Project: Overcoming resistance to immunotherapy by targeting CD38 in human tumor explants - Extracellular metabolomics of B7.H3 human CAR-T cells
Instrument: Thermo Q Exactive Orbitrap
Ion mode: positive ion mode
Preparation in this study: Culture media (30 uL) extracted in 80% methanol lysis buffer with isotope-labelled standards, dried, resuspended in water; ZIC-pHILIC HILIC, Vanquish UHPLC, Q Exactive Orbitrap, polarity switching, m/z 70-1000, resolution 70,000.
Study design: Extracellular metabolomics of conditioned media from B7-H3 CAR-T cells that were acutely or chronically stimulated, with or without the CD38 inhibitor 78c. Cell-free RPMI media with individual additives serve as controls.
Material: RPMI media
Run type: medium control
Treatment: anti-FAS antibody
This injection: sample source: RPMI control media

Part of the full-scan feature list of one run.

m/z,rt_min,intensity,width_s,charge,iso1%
147.069,9.21,5.0e6,18,-,-
169.059,9.23,4.2e7,15,1,4
151.048,9.23,6.1e6,14,-,-
185.032,9.23,4.0e6,14,-,-
152.032,9.23,3.5e6,14,-,-
130.045,9.27,7.6e6,8,-,-
84.044,9.29,6.7e7,9,1,6
101.071,9.29,2.0e7,14,1,5
148.074,9.29,1.2e7,15,1,5
177.124,9.29,4.1e6,14,-,-
147.077,9.31,1.5e9,15,1,6
130.050,9.31,1.3e9,15,1,0
171.077,9.31,2.9e7,17,1,8
84.045,9.33,6.7e7,14,1,6
131.053,9.33,6.7e7,15,1,2
146.081,9.33,1.3e7,18,1,14
102.055,9.33,5.1e6,17,-,-
133.061,9.35,2.0e7,3,-,-
147.081,9.35,7.3e6,16,-,-
128.071,9.35,6.7e6,16,-,-
116.034,9.39,5.4e6,5,-,-
87.055,9.40,9.7e6,5,-,-
126.022,9.42,4.2e6,13,-,-
116.034,9.46,1.0e7,5,-,-
118.086,9.46,4.7e6,6,-,-
268.103,9.46,3.8e6,14,1,11
250.092,9.46,3.2e6,15,-,-
133.061,9.48,1.5e8,10,1,5
87.055,9.48,1.2e7,7,1,3
155.043,9.50,1.2e7,10,1,4
423.111,9.52,6.0e6,12,1,16
90.055,9.52,4.7e6,7,-,-
228.117,9.56,4.3e6,15,-,-
104.071,9.56,3.4e6,8,-,-
227.114,9.62,4.2e7,15,-,-
203.114,9.62,3.6e7,10,1,7
128.071,9.63,5.4e6,5,-,-
267.098,9.63,3.4e6,10,-,-
118.086,9.67,6.6e6,13,-,-
106.050,9.69,7.3e7,5,-,-
132.102,9.69,1.9e7,23,1,7
162.076,9.69,1.5e7,14,1,7
114.092,9.69,5.0e6,70,1,7
156.077,9.71,8.5e7,23,1,7
110.071,9.71,1.2e7,13,1,7
165.088,9.71,7.2e6,23,-,-
118.061,9.73,1.4e7,9,1,3
175.072,9.73,6.5e6,10,1,7
106.050,9.75,9.9e7,7,1,3
76.039,9.75,8.3e6,12,-,-
88.039,9.75,6.5e6,8,1,4
247.140,9.79,7.2e6,13,1,11
242.077,9.81,6.9e7,9,1,10
212.095,9.81,4.7e7,44,1,8
291.119,9.81,5.4e6,13,1,11
128.071,9.81,5.3e6,13,-,-
118.086,9.83,6.6e6,13,1,6
132.077,9.83,6.2e6,5,-,-
164.074,9.83,4.9e6,10,1,8
136.064,9.83,3.9e6,6,-,-
148.061,9.87,3.2e8,12,1,6
154.074,9.87,1.4e7,12,-,-
184.074,9.87,6.7e6,13,1,6
84.045,9.88,1.8e7,12,1,5
102.055,9.88,1.4e7,12,1,4
131.053,9.88,1.0e7,10,-,-
113.071,9.88,4.7e6,7,1,7
104.107,9.90,2.6e7,10,-,-
132.077,9.90,2.0e7,5,-,-
309.129,9.90,1.8e7,5,-,-
364.122,9.90,1.4e7,8,-,-
342.140,9.90,1.0e7,6,-,-
198.085,9.90,9.5e6,10,1,9
291.640,9.90,6.2e6,82,-,-
176.103,9.92,9.1e7,13,1,7
159.077,9.92,8.3e7,13,1,7
131.054,9.92,5.7e6,7,-,-
116.071,9.94,4.4e6,23,1,8
132.102,10.04,1.6e7,45,-,-
118.086,10.04,6.4e6,9,-,-
128.071,10.04,4.5e6,8,-,-
144.066,10.04,4.4e6,14,1,7
134.045,10.06,5.8e7,9,1,5
162.076,10.06,1.2e7,12,1,7
220.082,10.06,7.9e6,14,1,9
199.044,10.06,7.5e6,9,1,4
88.039,10.08,8.5e6,9,1,3
116.034,10.08,4.3e6,9,1,4
118.086,10.10,6.4e6,16,-,-
128.071,10.10,4.9e6,17,-,-
277.151,10.15,6.6e6,12,1,11
172.072,10.23,8.4e6,12,1,7
310.113,10.23,7.5e6,15,1,13
166.071,10.31,2.8e8,22,1,6
276.119,10.31,2.9e7,13,1,11
120.066,10.31,9.1e6,20,1,5
205.082,10.37,3.9e6,10,1,8
148.061,10.38,1.9e7,24,-,-
176.067,10.40,4.6e6,9,1,5
309.129,10.50,7.2e6,5,-,-
118.086,10.50,6.1e6,49,-,-
342.140,10.50,4.3e6,10,1,14
104.071,10.52,4.7e6,15,-,-
171.113,10.52,4.0e6,149,-,-
263.013,10.56,1.7e7,10,1,6
235.093,10.58,3.5e6,9,1,10
241.031,10.60,3.5e8,10,1,6
249.045,10.60,6.7e6,9,1,3
104.071,10.60,4.5e6,8,1,5
230.066,10.63,9.3e6,14,1,10
128.071,10.65,3.9e6,27,-,-
260.077,10.67,3.2e6,14,1,11
416.861,10.75,6.4e6,9,1,5
218.125,10.77,3.6e6,16,1,8
247.140,10.92,3.4e6,13,1,10
319.161,11.06,1.1e7,13,1,14
337.172,11.08,6.1e8,14,1,13
441.146,11.08,8.1e6,13,1,17
335.157,11.10,4.6e6,16,1,14
337.188,11.12,3.2e6,13,-,-
130.050,11.19,5.6e6,10,-,-
175.144,11.21,2.2e7,14,1,9
128.071,11.21,4.7e6,47,-,-
118.086,11.23,5.0e6,30,-,-
203.151,11.33,6.6e7,16,1,9
233.125,11.33,3.1e7,12,1,8
156.077,11.44,5.6e6,43,1,6
430.099,11.48,6.5e6,10,1,12
277.103,11.54,5.2e6,9,1,10
370.074,11.56,4.3e6,11,1,12
177.087,11.58,5.8e6,20,1,7
442.147,11.58,5.6e6,13,1,21
304.162,11.64,4.7e6,11,1,10
205.155,11.70,5.2e6,14,1,10
309.166,11.80,1.8e7,27,1,13
189.160,12.15,1.1e7,17,1,10
117.074,12.41,3.6e6,9,-,-
133.097,12.50,6.2e7,15,1,0
134.101,12.50,3.5e6,16,1,3
116.071,12.52,6.4e7,16,1,0
115.087,12.52,1.9e7,16,1,5
117.074,12.56,3.5e6,15,1,3
161.129,12.82,2.1e7,9,1,8
156.077,13.16,3.3e6,23,-,-
177.087,13.29,1.5e7,21,-,-
129.102,13.37,4.6e6,5,-,-
156.077,13.39,4.7e6,29,-,-
118.086,13.41,3.9e6,13,1,7
246.181,13.41,3.3e6,14,1,12
128.071,13.45,3.3e6,12,-,-
212.095,13.49,1.9e7,32,1,8
129.102,13.49,8.6e6,8,1,7
358.201,13.49,3.8e6,17,-,-
148.116,13.51,1.9e7,20,1,6
131.090,13.51,1.0e7,19,1,6
147.113,13.55,2.8e8,20,1,7
130.086,13.55,1.6e8,20,1,6
84.081,13.55,1.0e7,19,1,6
155.127,13.59,1.2e7,17,-,-
129.102,13.59,7.8e6,9,-,-
137.104,13.59,5.8e6,20,-,-
128.071,13.59,4.2e6,10,-,-
128.071,13.74,4.2e6,37,-,-
130.098,13.88,9.8e6,7,-,-
175.129,13.97,5.0e6,23,-,-
175.119,14.03,1.6e9,25,1,7
158.093,14.03,1.6e7,24,-,-
697.454,14.03,3.3e6,15,1,27
349.231,14.05,3.0e7,20,1,13
176.116,14.05,2.1e7,25,-,-
130.098,14.05,1.7e7,23,-,-
219.109,14.05,7.5e6,18,-,-
197.101,14.05,6.3e6,35,-,-
523.343,14.05,4.7e6,18,1,29
70.065,14.05,3.8e6,25,-,-
175.125,14.07,6.9e6,20,-,-
116.071,14.09,1.1e7,18,1,6
175.127,14.13,9.4e6,24,-,-
127.098,14.13,6.6e6,25,1,9
185.127,14.14,1.3e7,25,-,-
371.213,14.16,5.3e6,29,1,13
386.207,14.22,3.8e6,32,1,18
118.086,14.30,4.5e6,17,-,-
118.086,14.40,4.7e6,12,-,-
189.135,14.49,2.4e7,20,1,8
128.071,14.53,3.6e6,19,-,-
156.077,14.79,3.2e6,27,-,-
128.071,15.14,3.6e6,121,-,-
156.077,15.14,3.3e6,19,-,-
156.077,15.28,3.4e6,43,-,-
171.113,15.61,3.4e6,187,-,-
132.102,15.65,8.1e6,175,-,-
118.086,15.99,5.7e6,165,-,-
165.087,17.28,8.0e6,11,-,-
128.954,17.28,6.1e6,6,-,-
165.087,17.40,1.0e7,14,1,6
130.958,17.57,3.5e6,6,-,-
800.812,17.64,5.2e6,23,-,-
212.936,17.64,4.0e6,34,-,-
318.900,17.70,3.0e7,30,1,4
